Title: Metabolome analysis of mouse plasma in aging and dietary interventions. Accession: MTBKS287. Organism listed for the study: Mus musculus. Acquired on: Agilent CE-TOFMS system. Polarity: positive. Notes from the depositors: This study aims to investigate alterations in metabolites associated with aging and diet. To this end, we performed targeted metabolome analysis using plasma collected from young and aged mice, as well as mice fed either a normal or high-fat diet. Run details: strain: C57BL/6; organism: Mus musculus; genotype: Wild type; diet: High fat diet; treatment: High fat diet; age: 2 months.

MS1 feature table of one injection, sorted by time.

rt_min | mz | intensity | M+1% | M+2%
34.05 | 165.059 | 3.7e3 | - | -
34.07 | 125.039 | 2.9e3 | - | -
34.07 | 67.313 | 2.7e3 | - | -
34.08 | 369.302 | 4.8e3 | - | -
34.08 | 68.017 | 3.9e3 | - | -
34.08 | 67.209 | 3.3e3 | - | -
34.09 | 197.229 | 2.6e3 | - | -
34.11 | 66.851 | 3.5e3 | - | -
34.13 | 135.002 | 5.4e3 | - | -
34.15 | 97.171 | 7.6e3 | - | -
34.15 | 87.042 | 4.1e3 | - | -
34.17 | 66.024 | 8.6e3 | - | -
34.17 | 67.162 | 4.1e3 | - | -
34.17 | 311.261 | 3.9e3 | - | -
34.18 | 297.239 | 2.7e3 | - | -
34.19 | 64.984 | 2.6e3 | - | -
34.21 | 134.997 | 6.1e3 | - | -
34.21 | 153.034 | 5.7e3 | - | -
34.22 | 107.073 | 3.6e3 | - | -
34.24 | 84.961 | 3.1e3 | - | -
34.24 | 165.005 | 2.7e3 | - | -
34.25 | 165.063 | 3.9e3 | - | -
34.26 | 66.277 | 7.2e3 | - | -
34.26 | 385.291 | 2.6e3 | - | -
34.27 | 66.319 | 6.7e3 | - | -
34.27 | 87.080 | 2.8e3 | - | -
34.28 | 311.254 | 5.1e3 | - | -
34.31 | 66.230 | 8.8e3 | - | -
34.31 | 66.691 | 4.1e3 | - | -
34.32 | 116.986 | 4.6e3 | - | -
34.34 | 151.089 | 3.9e3 | - | -
34.35 | 66.028 | 9.4e3 | - | -
34.35 | 457.353 | 3.0e3 | - | -
34.37 | 117.010 | 3.0e3 | - | -
34.39 | 134.997 | 4.4e3 | - | -
34.42 | 67.456 | 2.6e3 | - | -
34.45 | 425.214 | 6.5e3 | - | -
34.46 | 67.276 | 2.6e3 | - | -
34.47 | 297.239 | 2.8e3 | - | -
34.49 | 151.095 | 3.5e3 | - | -
34.51 | 267.228 | 2.7e3 | - | -
34.52 | 162.991 | 4.4e3 | - | -
34.56 | 65.874 | 1.1e4 | - | -
34.58 | 66.578 | 4.7e3 | - | -
34.58 | 66.676 | 4.2e3 | - | -
34.58 | 182.033 | 3.1e3 | - | -
34.58 | 67.257 | 2.8e3 | - | -
34.63 | 425.220 | 6.5e3 | 28 | -
34.64 | 66.230 | 8.4e3 | - | -
34.64 | 74.136 | 2.6e3 | - | -
34.66 | 66.455 | 5.6e3 | - | -
34.66 | 165.059 | 3.9e3 | - | -
34.68 | 93.050 | 2.6e3 | - | -
34.69 | 97.173 | 3.9e3 | - | -
34.71 | 84.077 | 2.7e3 | - | -
34.72 | 65.986 | 9.4e3 | - | -
34.73 | 165.063 | 3.9e3 | - | -
34.73 | 385.291 | 2.6e3 | - | -
34.74 | 65.995 | 8.8e3 | - | -
34.74 | 107.069 | 3.7e3 | - | -
34.74 | 83.149 | 2.8e3 | - | -
34.75 | 66.029 | 8.6e3 | - | -
34.75 | 66.333 | 6.4e3 | - | -
34.75 | 51.106 | 2.7e3 | - | -
34.76 | 165.059 | 3.5e3 | - | -
34.76 | 64.980 | 2.7e3 | - | -
34.77 | 116.986 | 4.1e3 | - | -
34.81 | 68.020 | 3.9e3 | - | -
34.81 | 152.130 | 3.4e3 | - | -
34.82 | 425.220 | 6.4e3 | - | -
34.85 | 385.291 | 2.5e3 | - | -
34.87 | 75.079 | 6.1e3 | - | -
34.87 | 151.095 | 3.6e3 | - | -
34.88 | 116.996 | 6.4e3 | - | -
34.88 | 97.171 | 5.4e3 | - | -
34.89 | 162.995 | 3.3e3 | - | -
34.91 | 66.418 | 5.8e3 | - | -
34.91 | 68.016 | 3.7e3 | - | -
34.94 | 66.672 | 4.2e3 | - | -
34.96 | 83.149 | 2.8e3 | - | -
34.97 | 153.030 | 7.4e3 | - | -
34.97 | 66.559 | 4.8e3 | - | -
34.98 | 66.314 | 7.0e3 | - | -
35.03 | 66.024 | 8.6e3 | - | -
35.04 | 74.136 | 2.6e3 | - | -
35.06 | 151.089 | 4.0e3 | - | -
35.07 | 153.036 | 8.7e3 | - | -
35.08 | 162.991 | 5.6e3 | - | -
35.09 | 165.063 | 4.1e3 | - | -
35.09 | 84.961 | 3.6e3 | - | -
35.12 | 64.976 | 2.6e3 | - | -
35.14 | 66.479 | 5.3e3 | - | -
35.15 | 66.366 | 6.2e3 | - | -
35.15 | 297.239 | 2.8e3 | - | -
35.16 | 67.285 | 2.7e3 | - | -
35.17 | 66.531 | 5.0e3 | - | -
35.18 | 66.324 | 6.6e3 | - | -
35.18 | 67.238 | 3.0e3 | - | -
35.19 | 65.893 | 1.0e4 | - | -
35.22 | 457.353 | 2.9e3 | - | -
35.24 | 66.024 | 8.6e3 | - | -
35.27 | 66.196 | 1.0e4 | - | -
35.27 | 107.073 | 3.5e3 | - | -
35.27 | 421.354 | 2.6e3 | 33 | -
35.29 | 135.027 | 2.5e3 | - | -
35.31 | 66.230 | 8.4e3 | - | -
35.32 | 135.002 | 5.1e3 | - | -
35.32 | 385.291 | 2.8e3 | - | -
35.33 | 65.968 | 9.6e3 | - | -
35.33 | 134.997 | 6.4e3 | - | -
35.33 | 116.996 | 6.0e3 | - | -
35.35 | 66.648 | 4.4e3 | - | -
35.35 | 64.019 | 3.6e3 | - | -
35.35 | 67.399 | 2.5e3 | - | -
35.35 | 64.979 | 2.5e3 | - | -
35.36 | 66.371 | 6.2e3 | - | -
35.38 | 97.172 | 4.0e3 | - | -
35.39 | 68.023 | 4.0e3 | - | -
35.41 | 83.149 | 2.9e3 | - | -
35.43 | 97.216 | 2.5e3 | - | -
35.44 | 66.230 | 8.5e3 | - | -
35.44 | 66.931 | 3.2e3 | - | -
35.44 | 51.105 | 2.6e3 | - | -
35.45 | 64.979 | 2.6e3 | - | -
35.46 | 67.247 | 2.8e3 | - | -
35.47 | 65.968 | 9.1e3 | - | -
35.48 | 425.220 | 6.6e3 | - | -
35.48 | 68.997 | 5.3e3 | - | -
35.51 | 64.019 | 4.0e3 | - | -
35.51 | 97.203 | 2.6e3 | - | -
35.52 | 297.239 | 3.0e3 | - | -
35.53 | 135.002 | 5.7e3 | - | -
35.55 | 84.077 | 2.7e3 | - | -
35.56 | 65.940 | 9.6e3 | - | -
35.56 | 66.681 | 4.2e3 | - | -
35.58 | 69.000 | 4.9e3 | - | -
35.59 | 64.016 | 4.0e3 | - | -
35.59 | 66.926 | 3.7e3 | - | -
35.61 | 134.997 | 5.7e3 | - | -
35.61 | 66.564 | 4.9e3 | - | -
35.61 | 68.017 | 4.0e3 | - | -
35.62 | 65.837 | 1.1e4 | - | -
35.62 | 66.653 | 4.4e3 | - | -
35.62 | 165.059 | 3.9e3 | - | -
35.63 | 297.239 | 2.6e3 | 30 | -
35.64 | 116.996 | 5.3e3 | - | -
35.64 | 84.961 | 2.7e3 | - | -
35.65 | 66.212 | 9.7e3 | - | -
35.65 | 135.002 | 5.5e3 | - | -
35.66 | 66.253 | 7.8e3 | - | -
35.66 | 425.213 | 7.0e3 | - | -
35.67 | 66.230 | 8.3e3 | - | -
35.69 | 66.029 | 8.6e3 | - | -
35.69 | 117.007 | 2.8e3 | - | -
35.72 | 116.986 | 4.3e3 | - | -
35.72 | 68.022 | 4.2e3 | - | -
35.73 | 64.979 | 2.8e3 | - | -
35.74 | 97.216 | 2.6e3 | - | -
35.78 | 66.451 | 5.3e3 | - | -
35.82 | 84.959 | 3.0e3 | - | -
35.83 | 66.371 | 6.3e3 | - | -
35.84 | 68.997 | 5.4e3 | - | -
35.84 | 67.299 | 2.8e3 | - | -
35.84 | 267.229 | 2.6e3 | - | -
35.86 | 165.059 | 3.5e3 | - | -
35.87 | 297.239 | 2.7e3 | - | -
35.92 | 65.921 | 1.0e4 | - | -
35.92 | 66.352 | 6.4e3 | - | -
35.92 | 162.991 | 5.8e3 | - | -
35.92 | 97.212 | 2.7e3 | - | -
35.94 | 135.002 | 5.2e3 | - | -
35.95 | 68.076 | 2.8e3 | - | -
35.96 | 107.073 | 4.1e3 | 16 | -
35.96 | 66.851 | 3.5e3 | - | -
35.97 | 66.681 | 4.6e3 | - | -
35.98 | 69.000 | 5.2e3 | - | -
35.98 | 369.301 | 4.7e3 | - | -
35.99 | 68.998 | 5.8e3 | - | -
35.99 | 51.105 | 2.7e3 | - | -
36.02 | 67.266 | 2.9e3 | - | -
36.03 | 66.286 | 7.1e3 | - | -
36.03 | 67.389 | 2.6e3 | - | -
36.04 | 134.997 | 7.1e3 | - | -
36.05 | 165.063 | 4.1e3 | - | -
36.06 | 65.836 | 1.2e4 | - | -
36.07 | 66.889 | 3.4e3 | - | -
36.07 | 183.211 | 2.7e3 | - | -
36.08 | 66.029 | 8.9e3 | - | -
36.08 | 67.026 | 3.2e3 | - | -
36.11 | 116.996 | 5.3e3 | - | -
36.11 | 66.719 | 4.1e3 | - | -
36.11 | 87.042 | 2.9e3 | - | -
36.14 | 67.342 | 2.6e3 | - | -
36.16 | 66.230 | 8.4e3 | - | -
36.16 | 68.020 | 4.5e3 | - | -
36.19 | 107.069 | 3.9e3 | - | -
36.19 | 197.229 | 2.7e3 | - | -
36.23 | 66.502 | 5.4e3 | - | -
36.23 | 116.986 | 4.9e3 | - | -
36.23 | 297.239 | 2.6e3 | - | -
